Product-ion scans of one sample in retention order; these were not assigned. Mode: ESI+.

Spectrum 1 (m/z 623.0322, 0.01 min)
{(623.0323, 999); (558.0143, 329); (540.0034, 896); (477.9837, 328); (475.9882, 218); (455.9806, 203); (415.9659, 129); (413.9685, 141); (393.9622, 213); (331.9426, 123)}

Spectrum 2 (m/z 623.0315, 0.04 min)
{(623.0324, 999); (558.0147, 300); (540.0034, 891); (477.9839, 336); (475.9893, 180); (455.9803, 164); (415.9647, 147); (413.9691, 140); (393.9623, 195); (331.9418, 119)}

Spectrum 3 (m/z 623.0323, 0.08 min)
{(623.0324, 999); (558.0147, 316); (541.0061, 123); (540.0042, 933); (477.9849, 361); (475.9888, 221); (455.9814, 184); (415.9661, 143); (413.9700, 130); (393.9617, 221)}

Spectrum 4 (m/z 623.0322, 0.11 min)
{(623.0325, 999); (558.0129, 326); (541.0071, 135); (540.0035, 865); (477.9846, 373); (475.9893, 208); (455.9817, 156); (415.9653, 143); (413.9683, 154); (393.9615, 224)}

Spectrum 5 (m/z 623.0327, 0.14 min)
{(623.0323, 999); (558.0153, 332); (541.0071, 131); (540.0035, 879); (477.9850, 338); (475.9886, 216); (455.9821, 174); (413.9693, 137); (393.9633, 214); (331.9425, 124)}

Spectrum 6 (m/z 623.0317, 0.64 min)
{(623.0318, 999); (558.0143, 331); (540.0032, 899); (477.9847, 358); (475.9879, 204); (455.9814, 186); (415.9649, 135); (413.9695, 159); (393.9624, 221); (331.9427, 126)}

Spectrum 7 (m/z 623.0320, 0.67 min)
{(623.0314, 999); (558.0144, 317); (541.0070, 113); (540.0027, 917); (477.9850, 361); (475.9893, 202); (455.9821, 179); (415.9657, 131); (413.9700, 135); (393.9626, 219)}

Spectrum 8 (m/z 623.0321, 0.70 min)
{(623.0320, 999); (558.0145, 302); (541.0057, 109); (540.0032, 980); (477.9846, 369); (475.9886, 221); (455.9810, 183); (415.9651, 146); (413.9699, 143); (393.9617, 204)}

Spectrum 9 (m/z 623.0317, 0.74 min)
{(623.0319, 999); (558.0150, 330); (541.0076, 123); (540.0032, 883); (477.9840, 353); (475.9877, 235); (455.9815, 191); (415.9649, 128); (413.9701, 146); (393.9618, 217)}

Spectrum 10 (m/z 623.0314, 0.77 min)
{(623.0320, 999); (558.0135, 334); (540.0034, 949); (477.9850, 340); (475.9873, 242); (455.9822, 192); (415.9647, 126); (413.9692, 137); (393.9610, 216); (331.9425, 128)}

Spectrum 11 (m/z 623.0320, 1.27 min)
{(623.0320, 999); (558.0142, 308); (540.0036, 891); (477.9843, 364); (475.9887, 194); (455.9821, 183); (415.9650, 116); (413.9686, 138); (393.9613, 219); (331.9427, 115)}

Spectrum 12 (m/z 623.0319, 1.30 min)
{(623.0322, 999); (558.0154, 333); (541.0048, 107); (540.0036, 894); (477.9843, 336); (475.9878, 194); (455.9810, 182); (415.9644, 123); (413.9709, 121); (393.9629, 183)}

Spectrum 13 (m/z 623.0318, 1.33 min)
{(623.0316, 981); (558.0148, 356); (541.0058, 124); (540.0031, 999); (477.9849, 391); (475.9874, 230); (455.9825, 188); (415.9651, 129); (413.9684, 139); (393.9633, 174)}

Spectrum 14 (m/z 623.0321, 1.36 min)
{(623.0320, 973); (558.0143, 331); (541.0054, 132); (540.0037, 999); (477.9845, 347); (475.9893, 211); (455.9821, 204); (415.9655, 132); (393.9632, 200); (331.9416, 117)}

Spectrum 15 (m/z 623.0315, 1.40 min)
{(623.0314, 999); (558.0146, 326); (540.0029, 927); (477.9850, 345); (475.9882, 235); (455.9818, 165); (415.9644, 141); (413.9684, 130); (393.9613, 215); (331.9421, 124)}

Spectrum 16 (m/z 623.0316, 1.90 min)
{(623.0317, 999); (558.0146, 324); (541.0065, 153); (540.0035, 974); (477.9843, 354); (475.9887, 235); (455.9825, 201); (415.9654, 133); (413.9696, 149); (393.9618, 229)}

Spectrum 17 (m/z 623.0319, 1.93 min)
{(623.0317, 999); (558.0146, 334); (540.0035, 981); (477.9843, 349); (475.9896, 219); (455.9811, 206); (415.9641, 143); (413.9684, 160); (393.9622, 224); (331.9420, 119)}

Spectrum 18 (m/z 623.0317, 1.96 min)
{(623.0322, 999); (558.0148, 342); (541.0045, 122); (540.0037, 970); (477.9843, 400); (475.9892, 242); (455.9809, 145); (415.9651, 119); (413.9686, 129); (393.9609, 201)}

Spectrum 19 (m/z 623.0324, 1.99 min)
{(623.0322, 999); (558.0138, 299); (541.0052, 123); (540.0034, 904); (477.9841, 356); (475.9880, 189); (455.9812, 191); (415.9655, 120); (413.9692, 149); (393.9620, 204)}

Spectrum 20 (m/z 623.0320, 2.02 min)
{(623.0327, 999); (558.0154, 336); (541.0054, 146); (540.0036, 958); (477.9845, 364); (475.9891, 239); (455.9825, 180); (415.9659, 161); (413.9687, 158); (393.9625, 198)}

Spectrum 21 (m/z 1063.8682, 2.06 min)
{(649.2239, 64); (487.1634, 219); (326.0997, 105); (325.1002, 999); (289.0763, 160); (163.0347, 238); (145.0217, 288); (127.0104, 68)}

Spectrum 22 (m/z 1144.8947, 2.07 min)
{(973.3361, 47); (488.1667, 48); (487.1680, 106); (326.1040, 125); (325.0998, 999); (163.0337, 293); (145.0219, 341)}

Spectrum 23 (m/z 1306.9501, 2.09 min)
{(812.2800, 48); (650.2253, 44); (487.1610, 203); (327.1023, 42); (326.1095, 118); (325.1010, 999); (289.0760, 45); (163.0331, 283); (145.0215, 321); (127.0121, 43)}

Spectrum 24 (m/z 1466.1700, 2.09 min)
{(811.2791, 59); (650.2183, 59); (649.2242, 109); (488.1651, 56); (487.1616, 155); (326.1028, 190); (325.1013, 999); (163.0339, 86); (145.0212, 132); (84.9926, 75)}

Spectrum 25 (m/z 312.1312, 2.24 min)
{(266.1229, 835); (248.1095, 357); (220.1136, 391); (202.1025, 310); (193.0999, 276); (191.0843, 282); (161.0686, 999); (152.0420, 333); (131.0569, 343); (119.0536, 401)}

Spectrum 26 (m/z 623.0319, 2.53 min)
{(623.0325, 999); (558.0150, 371); (540.0040, 973); (477.9844, 372); (475.9873, 218); (455.9808, 186); (415.9647, 133); (413.9707, 121); (393.9624, 210); (331.9429, 124)}

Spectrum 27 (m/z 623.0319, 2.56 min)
{(623.0318, 999); (558.0138, 351); (541.0054, 126); (540.0034, 992); (477.9846, 408); (475.9888, 232); (455.9815, 200); (415.9661, 167); (413.9691, 129); (393.9621, 227)}

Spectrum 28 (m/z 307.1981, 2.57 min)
{(223.0934, 56); (205.1004, 46); (172.9854, 72); (171.9891, 160); (170.9898, 999); (156.9704, 58); (154.9935, 250); (152.9763, 235); (136.9781, 172); (120.9806, 91)}

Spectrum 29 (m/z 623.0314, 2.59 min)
{(623.0326, 928); (558.0155, 285); (541.0066, 143); (540.0037, 999); (477.9848, 328); (475.9893, 203); (455.9821, 200); (415.9643, 127); (413.9706, 158); (393.9628, 227)}

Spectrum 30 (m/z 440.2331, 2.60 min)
{(440.2359, 175); (257.1552, 67); (235.1145, 58); (184.0499, 999); (160.0173, 64); (124.9684, 152); (123.0501, 60); (104.0732, 291); (98.9507, 61); (86.0575, 81)}

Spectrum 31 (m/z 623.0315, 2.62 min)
{(623.0335, 999); (558.0144, 310); (540.0045, 946); (477.9853, 397); (475.9883, 224); (455.9839, 203); (415.9662, 145); (413.9690, 158); (393.9618, 222); (331.9420, 116)}

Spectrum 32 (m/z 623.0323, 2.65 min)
{(623.0318, 999); (558.0149, 383); (540.0040, 968); (477.9848, 425); (475.9892, 203); (455.9821, 189); (415.9636, 137); (413.9706, 134); (393.9626, 228); (331.9432, 134)}

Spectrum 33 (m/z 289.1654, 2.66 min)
{(233.0990, 91); (172.9900, 72); (171.9882, 128); (170.9887, 999); (154.9912, 336); (152.9757, 235); (149.0692, 64); (136.9793, 280); (123.0504, 70); (120.9820, 191)}

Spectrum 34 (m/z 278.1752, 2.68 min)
{(233.1142, 679); (218.0890, 791); (205.0792, 599); (204.0713, 390); (191.0629, 999); (179.0613, 465); (155.0591, 419); (117.0378, 633); (105.0362, 579); (91.0179, 514)}

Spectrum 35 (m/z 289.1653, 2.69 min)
{(171.9899, 95); (170.9887, 999); (156.9720, 102); (155.9920, 68); (154.9922, 293); (152.9758, 190); (147.0513, 96); (136.9793, 120); (120.9812, 147); (109.0316, 76)}

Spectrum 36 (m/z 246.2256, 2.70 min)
{(246.2251, 999); (229.2178, 45); (228.2121, 200); (203.1968, 24); (202.1959, 84); (106.0522, 242); (102.0568, 83); (95.0503, 40); (88.0394, 150); (70.0248, 119)}

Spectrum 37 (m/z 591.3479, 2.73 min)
{(280.1798, 34); (279.1778, 182); (278.1751, 999); (234.1187, 20); (233.1143, 110); (184.0491, 45); (105.0349, 21)}

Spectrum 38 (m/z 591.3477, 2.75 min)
{(279.1785, 210); (278.1752, 999); (234.1163, 26); (233.1139, 111); (184.0488, 23)}

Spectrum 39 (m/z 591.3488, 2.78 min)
{(279.1786, 232); (278.1751, 999); (234.1197, 35); (233.1141, 155); (191.0617, 24); (184.0502, 82); (117.0371, 31)}

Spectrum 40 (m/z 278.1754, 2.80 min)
{(233.1144, 655); (218.0885, 743); (205.0797, 498); (204.0708, 366); (203.0648, 399); (191.0627, 999); (155.0583, 405); (117.0384, 648); (105.0359, 602); (91.0180, 458)}

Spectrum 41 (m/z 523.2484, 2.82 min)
{(523.2485, 999); (521.2332, 71); (305.0956, 54); (304.0946, 250); (277.1650, 84); (217.0417, 154); (189.0426, 70); (184.0508, 132); (174.0328, 102); (128.0229, 48)}

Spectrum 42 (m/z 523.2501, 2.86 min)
{(523.2507, 999); (521.2329, 372); (305.0962, 331); (304.0944, 907); (277.1655, 465); (217.0412, 550); (189.0413, 225); (184.0520, 377); (174.0334, 415); (128.0216, 226)}

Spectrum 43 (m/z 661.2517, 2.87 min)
{(661.2518, 274); (622.2429, 67); (621.2419, 260); (620.2441, 515); (619.2403, 999); (588.2136, 46); (587.2131, 107); (561.2227, 51); (560.2204, 127); (559.2178, 254)}

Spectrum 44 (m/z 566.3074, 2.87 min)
{(566.3066, 195); (534.2771, 55); (258.0936, 27); (185.0522, 90); (184.0496, 999); (179.0836, 36); (124.9705, 29); (107.0516, 27); (104.0722, 264); (86.0594, 31)}

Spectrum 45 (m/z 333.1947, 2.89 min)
{(203.0852, 82); (163.0507, 180); (136.0559, 98); (135.0514, 418); (127.0792, 112); (123.0494, 78); (119.0536, 150); (110.0719, 168); (109.0680, 999); (107.0524, 246)}

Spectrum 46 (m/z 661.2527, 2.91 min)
{(661.2501, 276); (659.2376, 99); (621.2448, 185); (620.2424, 615); (619.2405, 999); (588.2172, 85); (560.2217, 176); (559.2131, 275); (323.2031, 60); (184.0503, 168)}

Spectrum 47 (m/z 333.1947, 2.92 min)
{(163.0496, 213); (137.0660, 67); (136.0543, 61); (135.0505, 382); (133.0699, 41); (127.0808, 58); (110.0715, 114); (109.0677, 999); (107.0519, 130); (91.0181, 52)}

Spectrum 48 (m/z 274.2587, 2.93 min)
{(274.2591, 999); (257.2542, 32); (256.2469, 171); (254.2293, 77); (230.2288, 44); (171.1145, 33); (106.0527, 105); (102.0575, 43); (88.0374, 67); (70.0246, 40)}

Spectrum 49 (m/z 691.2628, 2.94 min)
{(691.2652, 999); (673.2512, 68); (661.2462, 131); (660.2451, 204); (659.2325, 95); (601.2191, 64); (600.2202, 64); (514.1716, 67); (513.1718, 93); (184.0500, 137)}

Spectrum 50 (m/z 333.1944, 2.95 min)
{(163.0500, 170); (149.0673, 96); (135.0498, 570); (133.0720, 126); (131.0544, 169); (121.0346, 109); (110.0707, 94); (109.0676, 999); (107.0517, 268); (91.0175, 106)}

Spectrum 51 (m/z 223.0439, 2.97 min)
{(214.9668, 95); (210.9880, 128); (209.9917, 151); (208.9902, 999); (208.0139, 116); (207.0108, 437); (196.9531, 94); (190.9780, 536); (170.9885, 89); (169.0099, 229)}

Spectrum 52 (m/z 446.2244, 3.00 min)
{(306.2020, 221); (305.1993, 999); (274.2012, 398); (172.9971, 139); (171.0938, 139); (133.0711, 322); (131.0561, 130); (105.0349, 198); (93.0334, 111); (91.0188, 225)}

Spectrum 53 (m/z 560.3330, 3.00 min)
{(560.3337, 129); (542.3187, 33); (258.0931, 25); (185.0534, 63); (184.0500, 999); (124.9692, 66); (104.0733, 225); (86.0587, 76)}

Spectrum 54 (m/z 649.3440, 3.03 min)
{(325.2287, 215); (307.2115, 142); (234.1753, 133); (233.1714, 999); (215.1596, 610); (205.1736, 192); (173.1069, 121); (163.0339, 151); (149.1049, 217); (135.0870, 312)}

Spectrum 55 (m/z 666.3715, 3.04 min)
{(325.2253, 234); (307.2148, 179); (234.1742, 188); (233.1709, 999); (215.1589, 766); (205.1737, 224); (149.1049, 284); (145.0210, 155); (135.0878, 269); (121.0697, 177)}

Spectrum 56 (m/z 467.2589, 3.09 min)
{(305.1987, 726); (133.0717, 837); (131.0553, 575); (127.0080, 590); (105.0362, 888); (96.9937, 731); (93.0345, 470); (91.0180, 999); (91.0029, 502); (84.9912, 632)}

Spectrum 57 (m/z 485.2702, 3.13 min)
{(235.1882, 664); (231.1550, 503); (217.1753, 639); (213.1430, 999); (147.0893, 693); (135.0869, 505); (133.0712, 832); (131.0553, 426); (121.0695, 480); (119.0550, 381)}

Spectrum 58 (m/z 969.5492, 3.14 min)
{(517.3047, 239); (516.3057, 693); (493.3072, 390); (492.3024, 999); (325.2302, 150); (323.2083, 185); (233.1702, 311); (231.1559, 313); (184.0499, 855); (104.0751, 128)}

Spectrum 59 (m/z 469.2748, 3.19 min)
{(307.2144, 231); (184.0501, 999); (135.0873, 250); (131.0557, 109); (107.0521, 128); (104.0734, 144); (96.9929, 171); (93.0344, 193); (84.9915, 117); (81.0322, 109)}

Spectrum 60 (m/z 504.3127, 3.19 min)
{(233.1715, 379); (215.1597, 442); (205.1740, 96); (184.0500, 999); (173.1082, 123); (159.0913, 134); (149.1053, 273); (147.0892, 114); (135.0874, 308); (121.0702, 101)}

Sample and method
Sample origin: Pseudo-nitzschia multistriata
Acquired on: impact HD
Material: cells (endometabolome)
Data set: Pseudo-nitzschia multistriata
Accession: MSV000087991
